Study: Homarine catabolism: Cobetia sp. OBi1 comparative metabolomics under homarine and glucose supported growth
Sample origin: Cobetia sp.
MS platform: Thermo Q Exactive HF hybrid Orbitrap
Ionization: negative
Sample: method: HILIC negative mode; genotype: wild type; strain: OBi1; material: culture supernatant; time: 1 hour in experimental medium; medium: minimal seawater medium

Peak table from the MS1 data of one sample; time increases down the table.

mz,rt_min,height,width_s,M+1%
166.957,12.19,7.2e4,11,-
245.013,12.21,2.0e5,21,-
293.176,12.22,9.6e4,38,-
227.149,12.22,7.3e4,12,-
188.939,12.22,7.0e4,25,-
63.961,12.24,6.6e4,21,-
103.003,12.26,3.4e5,13,-
135.035,12.29,8.1e4,60,-
117.928,12.29,7.5e4,33,-
76.987,12.32,6.6e4,19,-
100.003,12.32,6.5e4,15,-
110.035,12.35,3.2e5,9,-
147.067,12.35,3.1e5,9,-
107.024,12.35,2.9e5,8,-
108.019,12.35,2.3e5,7,-
61.998,12.35,2.1e5,169,-
149.046,12.35,2.1e5,7,-
198.078,12.35,1.8e5,8,-
172.062,12.35,1.8e5,6,-
133.040,12.35,1.7e5,22,-
116.024,12.35,1.6e5,16,-
201.078,12.35,1.5e5,6,-
135.055,12.35,1.3e5,22,-
165.078,12.35,1.3e5,7,-
184.063,12.35,1.3e5,25,-
200.094,12.35,1.2e5,20,-
110.043,12.35,1.1e5,21,-
140.046,12.35,1.1e5,22,-
69.008,12.35,1.1e5,20,-
152.046,12.35,1.1e5,11,-
166.062,12.35,1.1e5,14,-
139.050,12.35,1.0e5,8,-
397.114,12.35,9.9e4,16,-
174.067,12.35,9.7e4,9,-
89.013,12.35,9.6e4,11,-
203.093,12.35,9.1e4,13,-
228.089,12.35,8.8e4,7,-
374.128,12.35,8.5e4,18,-
150.030,12.35,7.4e4,7,-
188.057,12.35,6.7e4,9,-
590.245,12.35,6.3e4,8,-
165.041,12.35,5.9e4,8,-
93.017,12.36,7.5e4,29,-
133.059,12.38,1.1e5,7,-
165.019,12.39,4.6e5,17,-
121.051,12.39,4.4e5,9,-
183.067,12.39,1.3e5,9,-
210.079,12.39,1.1e5,7,-
164.046,12.39,1.1e5,15,-
161.083,12.39,9.3e4,15,-
707.307,12.39,8.2e4,11,-
156.056,12.39,7.9e4,8,-
459.115,12.39,7.7e4,6,-
123.019,12.39,7.4e4,12,-
389.127,12.41,1.0e5,9,-
239.140,12.43,6.4e4,6,-
416.146,12.44,5.4e5,14,-
375.132,12.44,4.8e5,15,-
591.249,12.44,4.5e5,14,-
61.001,12.46,2.0e5,8,-
555.143,12.46,1.5e5,13,-
222.915,12.46,8.6e4,6,-
415.142,12.47,7.0e4,9,-
119.024,12.49,9.6e4,19,-
84.027,12.49,6.5e4,9,-
134.035,12.50,5.3e5,5,-
163.062,12.50,5.3e5,5,-
136.051,12.50,4.8e5,5,-
120.056,12.50,4.6e5,6,-
171.067,12.50,4.3e5,5,-
92.024,12.50,4.2e5,10,-
105.045,12.50,4.2e5,10,-
131.035,12.50,4.1e5,5,-
130.040,12.50,3.8e5,10,-
122.035,12.50,3.8e5,7,-
82.029,12.50,3.7e5,11,-
157.051,12.50,3.7e5,5,-
159.067,12.50,3.3e5,6,-
133.051,12.50,3.3e5,5,-
186.078,12.50,2.8e5,5,-
175.062,12.50,2.4e5,20,-
162.067,12.50,2.3e5,5,-
90.009,12.50,2.2e5,14,-
190.073,12.50,2.0e5,7,-
138.066,12.50,1.8e5,10,-
121.040,12.50,1.6e5,11,-
125.035,12.50,1.4e5,20,-
160.051,12.50,1.3e5,25,-
146.035,12.50,1.2e5,16,-
108.056,12.50,1.2e5,21,-
216.089,12.50,9.8e4,7,-
164.082,12.50,8.1e4,9,-
201.989,12.50,7.4e4,12,-
195.906,12.50,7.3e4,8,-
156.996,12.50,6.0e4,12,-
148.051,12.52,4.3e5,6,-
118.040,12.52,3.7e5,5,-
150.067,12.52,3.2e5,10,-
189.078,12.52,2.1e5,22,-
161.046,12.52,1.6e5,4,-
93.008,12.52,1.3e5,22,-
135.030,12.52,8.5e4,11,-
191.094,12.52,7.9e4,5,-
165.078,12.52,7.6e4,4,-
89.023,12.53,9.9e4,49,-
159.011,12.53,9.0e4,18,-
183.067,12.53,8.1e4,8,-
61.017,12.53,7.1e4,25,-
82.960,12.55,8.2e4,10,-
115.003,12.57,1.1e5,38,-
96.008,12.57,9.9e4,44,-
227.150,12.57,9.3e4,7,-
98.035,12.57,8.1e4,13,-
99.988,12.58,2.1e5,12,-
61.115,12.58,1.8e5,9,-
177.981,12.58,9.7e4,19,-
74.993,12.60,1.4e5,52,-
200.997,12.60,1.0e5,30,-
66.009,12.61,2.9e5,3,-
215.002,12.61,2.5e5,16,-
170.004,12.61,1.2e5,14,-
157.011,12.61,1.1e5,7,-
188.939,12.61,9.5e4,25,-
160.062,12.61,8.7e4,11,-
100.003,12.61,6.7e4,19,-
162.959,12.64,1.8e5,29,-
99.008,12.64,6.4e4,10,-
152.986,12.66,2.6e5,14,-
339.200,12.66,8.5e4,18,-
234.932,12.66,8.1e4,8,-
157.011,12.71,1.0e5,8,-
158.016,12.74,1.0e5,50,-
107.986,12.75,1.5e5,25,-
210.059,12.80,4.1e5,24,-
122.967,12.80,1.2e5,23,-
164.986,12.80,1.2e5,14,-
93.018,12.80,1.0e5,9,-
221.154,12.80,6.8e4,9,-
131.035,12.82,3.1e5,5,-
150.066,12.82,2.4e5,6,-
186.078,12.82,2.3e5,4,-
206.163,12.82,8.5e4,21,-
68.024,12.82,8.2e4,8,-
184.937,12.82,7.4e4,27,-
136.051,12.83,4.8e5,5,-
148.051,12.83,3.7e5,6,-
216.981,12.83,2.3e5,20,-
146.072,12.83,1.3e5,7,-
228.932,12.83,9.6e4,24,-
358.881,12.83,8.0e4,26,-
141.000,12.85,3.3e5,78,-
276.932,12.85,8.4e4,28,-
166.957,12.85,6.8e4,19,-
406.903,12.85,6.2e4,11,-
258.922,12.88,2.1e5,39,-
128.034,12.88,8.4e4,39,-
212.017,12.89,1.1e5,6,-
227.146,12.89,1.1e5,45,-
93.019,12.89,8.6e4,7,-
117.928,12.89,6.8e4,7,-
198.078,12.93,1.9e5,32,-
198.954,12.93,1.3e5,9,-
191.057,12.93,9.1e4,8,-
119.061,12.93,8.8e4,21,-
180.981,12.94,2.9e5,16,-
61.115,12.96,2.3e5,31,-
121.043,12.96,9.2e4,38,-
93.008,12.97,2.2e5,11,-
293.176,12.99,1.0e5,28,-
89.013,12.99,9.5e4,8,-
82.960,13.00,7.8e4,20,-
110.024,13.00,7.4e4,7,-
160.051,13.02,1.5e5,12,-
146.035,13.02,1.1e5,17,-
72.992,13.02,6.5e4,10,-
146.054,13.02,6.1e4,12,-
452.930,13.03,4.5e5,22,-
129.055,13.03,8.7e4,51,-
123.008,13.03,7.6e4,5,-
123.996,13.03,6.2e4,23,-
105.045,13.05,5.2e5,12,-
147.067,13.05,2.9e5,11,-
138.066,13.05,2.7e5,19,-
172.062,13.05,2.0e5,26,-
121.040,13.05,1.9e5,11,-
187.062,13.05,1.8e5,14,-
161.046,13.05,1.7e5,10,-
173.083,13.05,1.6e5,33,-
134.071,13.05,1.4e5,22,-
127.050,13.05,1.2e5,14,-
376.948,13.05,1.2e5,19,-
164.082,13.05,1.2e5,19,-
256.944,13.05,1.1e5,14,-
123.019,13.05,1.1e5,10,-
133.059,13.05,1.1e5,32,-
156.056,13.05,1.1e5,8,-
200.094,13.05,9.1e4,13,-
138.030,13.05,8.4e4,10,-
161.083,13.05,8.4e4,12,-
71.013,13.05,6.5e4,12,-
112.039,13.05,6.4e4,8,-
68.013,13.07,5.3e5,7,-
82.029,13.07,5.0e5,8,-
136.051,13.07,4.8e5,8,-
202.990,13.07,4.5e5,17,-
150.066,13.07,3.6e5,21,-
186.078,13.07,3.1e5,12,-
111.055,13.07,2.8e5,7,-
189.078,13.07,2.2e5,16,-
124.051,13.07,2.0e5,16,-
375.954,13.07,1.7e5,18,-
111.019,13.07,1.5e5,17,-
76.003,13.07,1.4e5,11,-
285.964,13.07,1.4e5,22,-
402.981,13.07,1.4e5,12,-
446.945,13.07,1.3e5,13,-
216.089,13.07,1.2e5,16,-
148.112,13.07,1.2e5,29,-
166.061,13.07,1.2e5,30,-
235.122,13.07,1.0e5,42,-
135.030,13.07,1.0e5,16,-
140.046,13.07,9.6e4,14,-
158.046,13.07,9.3e4,31,-
249.970,13.07,9.3e4,87,-
115.050,13.07,9.2e4,7,-
171.983,13.08,4.9e5,14,-
461.034,13.08,4.2e5,12,-
66.009,13.08,3.1e5,12,-
65.997,13.08,2.7e5,14,-
218.960,13.08,2.1e5,15,-
158.975,13.08,2.0e5,14,-
181.328,13.08,2.0e5,19,-
220.976,13.08,1.5e5,20,-
165.077,13.08,1.0e5,30,-
100.490,13.10,4.3e5,10,-
79.956,13.10,2.7e5,15,-
95.013,13.10,2.0e5,13,-
453.931,13.10,1.1e5,21,-
96.969,13.10,9.2e4,55,-
468.927,13.10,6.2e4,7,-
100.986,13.11,2.6e5,12,-
183.067,13.11,1.4e5,7,-
478.926,13.11,1.3e5,16,-
135.056,13.11,1.2e5,25,-
556.904,13.11,1.1e5,14,-
454.927,13.11,9.5e4,18,-
93.033,13.13,3.5e5,38,-
425.966,13.13,1.7e5,10,-
721.081,13.13,1.4e5,9,-
227.147,13.13,1.2e5,8,-
238.942,13.13,1.0e5,14,-
156.996,13.14,1.9e5,7,-
112.998,13.14,1.6e5,27,-
157.011,13.14,1.4e5,25,-
128.034,13.14,1.1e5,41,-
462.037,13.14,1.0e5,10,-
283.630,13.14,9.0e4,116,-
61.027,13.14,7.7e4,7,-
227.202,13.14,7.5e4,5,-
146.024,13.14,6.9e4,24,-
61.001,13.16,3.3e5,46,-
108.019,13.16,2.5e5,4,-
262.961,13.16,2.4e5,22,-
215.997,13.16,1.6e5,16,-
116.024,13.16,1.4e5,29,-
61.017,13.16,1.3e5,20,-
61.036,13.16,9.4e4,15,-
61.009,13.16,8.8e4,8,-
100.490,13.17,3.9e5,6,-
204.497,13.19,3.6e5,19,-
82.960,13.19,1.0e5,29,-
63.961,13.19,8.1e4,14,-
328.934,13.21,8.6e4,21,-
101.035,13.21,7.8e4,32,-
239.088,13.22,8.7e4,36,-
222.915,13.22,7.1e4,21,-
232.925,13.24,1.3e5,23,-
115.003,13.24,7.5e4,32,-
76.987,13.24,6.3e4,15,-
168.981,13.25,1.6e5,16,-
227.143,13.25,1.1e5,28,-
77.968,13.25,8.8e4,32,-
159.011,13.25,8.4e4,6,-
118.040,13.27,5.4e5,4,-
134.035,13.27,5.3e5,8,-
157.051,13.27,5.2e5,4,-
130.040,13.27,5.0e5,28,-
171.067,13.27,4.5e5,14,-
122.035,13.27,4.1e5,27,-
107.043,13.27,4.1e5,24,-
66.009,13.27,3.9e5,8,-
159.067,13.27,3.8e5,13,-
107.024,13.27,3.5e5,8,-
175.062,13.27,3.5e5,7,-
133.051,13.27,3.4e5,32,-
90.009,13.27,3.4e5,6,-
177.078,13.27,3.3e5,4,-
110.035,13.27,3.1e5,12,-
162.067,13.27,2.9e5,7,-
133.040,13.27,1.8e5,9,-
160.051,13.27,1.7e5,5,-
201.078,13.27,1.7e5,14,-
119.024,13.27,1.6e5,13,-
225.089,13.27,1.4e5,6,-
89.013,13.27,1.3e5,12,-
139.050,13.27,1.3e5,20,-
174.067,13.27,1.2e5,9,-
69.008,13.27,1.2e5,10,-
135.067,13.27,1.1e5,7,-
191.093,13.27,1.1e5,9,-
84.019,13.27,1.0e5,23,-
179.057,13.27,1.0e5,7,-
164.046,13.27,9.5e4,9,-
161.083,13.27,9.0e4,17,-
140.046,13.27,9.0e4,14,-
156.056,13.27,8.6e4,18,-
112.039,13.27,8.4e4,20,-
146.055,13.27,8.1e4,8,-
117.045,13.27,7.0e4,9,-
237.124,13.28,9.1e4,43,-
118.998,13.28,8.3e4,8,-
90.970,13.30,4.9e5,128,-
276.932,13.30,7.1e4,29,-
71.013,13.32,9.0e4,11,-
93.017,13.32,5.9e4,6,-
184.937,13.33,9.7e4,18,-
293.176,13.33,8.3e4,13,-
228.932,13.33,7.5e4,11,-
72.992,13.33,7.1e4,8,-
215.082,13.33,6.3e4,4,-
122.967,13.35,7.7e4,25,-
298.914,13.36,1.2e5,28,-
194.939,13.36,8.5e4,19,-
166.957,13.36,6.4e4,16,-
320.896,13.38,7.0e4,17,-
220.936,13.38,5.9e4,15,-
113.023,13.39,5.8e4,14,-
210.079,13.44,9.8e4,5,-
201.078,13.44,6.7e4,5,-
108.019,13.46,2.1e5,6,-
96.008,13.46,1.1e5,42,-
115.014,13.46,9.1e4,8,-
248.080,13.47,6.3e4,8,-
117.091,13.47,5.9e4,10,-
158.934,13.49,1.8e5,25,-
293.176,13.49,9.1e4,19,-
195.906,13.50,6.6e4,23,-
224.038,13.50,6.5e4,8,-
109.941,13.52,1.2e5,50,-
212.017,13.52,1.1e5,7,-
411.057,13.52,1.0e5,24,-
144.975,13.52,7.8e4,23,-
272.884,13.54,1.4e5,21,-
152.917,13.54,9.2e4,13,-
61.036,13.54,7.7e4,21,-
117.928,13.54,7.4e4,35,-
233.972,13.55,9.9e4,23,-
99.008,13.55,6.2e4,12,-
112.014,13.57,6.5e4,12,-
72.992,13.58,8.1e4,23,-
192.910,13.58,6.7e4,23,-
222.008,13.60,3.3e5,11,-
252.915,13.60,6.8e4,8,-
90.009,13.61,2.5e5,7,-
200.094,13.61,1.1e5,20,-
76.987,13.61,9.0e4,6,-
84.019,13.61,9.0e4,16,-
135.067,13.61,7.4e4,7,-
159.030,13.61,7.2e4,7,-
200.057,13.61,6.1e4,7,-
82.029,13.63,5.5e5,6,-
123.055,13.63,4.5e5,16,-
81.045,13.63,4.1e5,8,-
69.008,13.63,1.3e5,6,-
100.039,13.63,1.3e5,6,-
158.016,13.63,7.7e4,17,-
224.906,13.63,6.6e4,22,-
134.035,13.64,5.1e5,15,-
122.035,13.64,4.8e5,8,-
171.067,13.64,4.8e5,21,-
66.009,13.64,4.6e5,5,-
150.067,13.64,4.4e5,12,-
159.067,13.64,4.2e5,37,-
133.051,13.64,4.0e5,20,-
186.078,13.64,3.6e5,13,-
175.062,13.64,3.6e5,6,-
110.035,13.64,3.5e5,7,-
95.024,13.64,3.4e5,8,-
162.067,13.64,3.2e5,14,-
124.051,13.64,3.2e5,6,-
108.019,13.64,2.9e5,5,-
147.067,13.64,2.8e5,16,-
189.078,13.64,2.7e5,16,-
187.062,13.64,2.6e5,7,-
177.078,13.64,2.4e5,16,-
202.073,13.64,2.2e5,7,-
173.083,13.64,1.8e5,7,-
137.035,13.64,1.8e5,12,-
190.073,13.64,1.7e5,45,-
173.046,13.64,1.6e5,38,-
